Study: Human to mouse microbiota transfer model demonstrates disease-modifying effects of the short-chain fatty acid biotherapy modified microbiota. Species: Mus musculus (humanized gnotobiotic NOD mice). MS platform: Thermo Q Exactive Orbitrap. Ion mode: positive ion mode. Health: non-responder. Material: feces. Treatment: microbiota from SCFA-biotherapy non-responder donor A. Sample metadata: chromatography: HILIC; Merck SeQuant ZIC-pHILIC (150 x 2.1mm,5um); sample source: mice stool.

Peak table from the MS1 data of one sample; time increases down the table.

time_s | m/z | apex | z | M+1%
577 | 170.093 | 2.0e6 | - | -
577 | 320.197 | 1.9e6 | - | -
577 | 160.097 | 1.1e6 | - | -
578 | 309.145 | 5.1e6 | - | -
578 | 292.166 | 1.9e6 | - | -
578 | 348.193 | 1.5e6 | - | -
578 | 186.040 | 1.3e6 | - | -
578 | 166.050 | 1.2e6 | - | -
578 | 418.171 | 1.1e6 | - | -
578 | 322.113 | 1.1e6 | - | -
579 | 294.181 | 5.5e6 | - | -
579 | 238.071 | 2.3e6 | - | -
579 | 416.155 | 2.1e6 | - | -
579 | 341.135 | 1.8e6 | - | -
579 | 153.066 | 1.3e6 | - | -
579 | 616.187 | 1.2e6 | - | -
580 | 436.183 | 3.0e6 | - | -
580 | 217.072 | 3.0e6 | - | -
580 | 205.119 | 2.6e6 | - | -
580 | 235.108 | 2.0e6 | - | -
580 | 370.164 | 1.7e6 | - | -
580 | 132.066 | 1.2e6 | - | -
580 | 172.061 | 1.2e6 | - | -
580 | 278.065 | 1.2e6 | - | -
581 | 250.108 | 2.8e6 | - | -
581 | 400.159 | 2.1e6 | - | -
581 | 310.149 | 2.0e6 | - | -
581 | 100.039 | 1.8e6 | - | -
581 | 374.207 | 1.8e6 | - | -
581 | 362.144 | 1.6e6 | - | -
581 | 117.066 | 1.3e6 | - | -
581 | 251.139 | 1.3e6 | - | -
581 | 310.114 | 1.2e6 | - | -
581 | 324.108 | 1.2e6 | - | -
582 | 362.182 | 2.5e6 | - | -
582 | 350.144 | 1.9e6 | - | -
582 | 329.171 | 1.5e6 | - | -
582 | 377.135 | 1.4e6 | - | -
582 | 404.154 | 1.3e6 | - | -
584 | 344.183 | 3.4e6 | 1 | 25
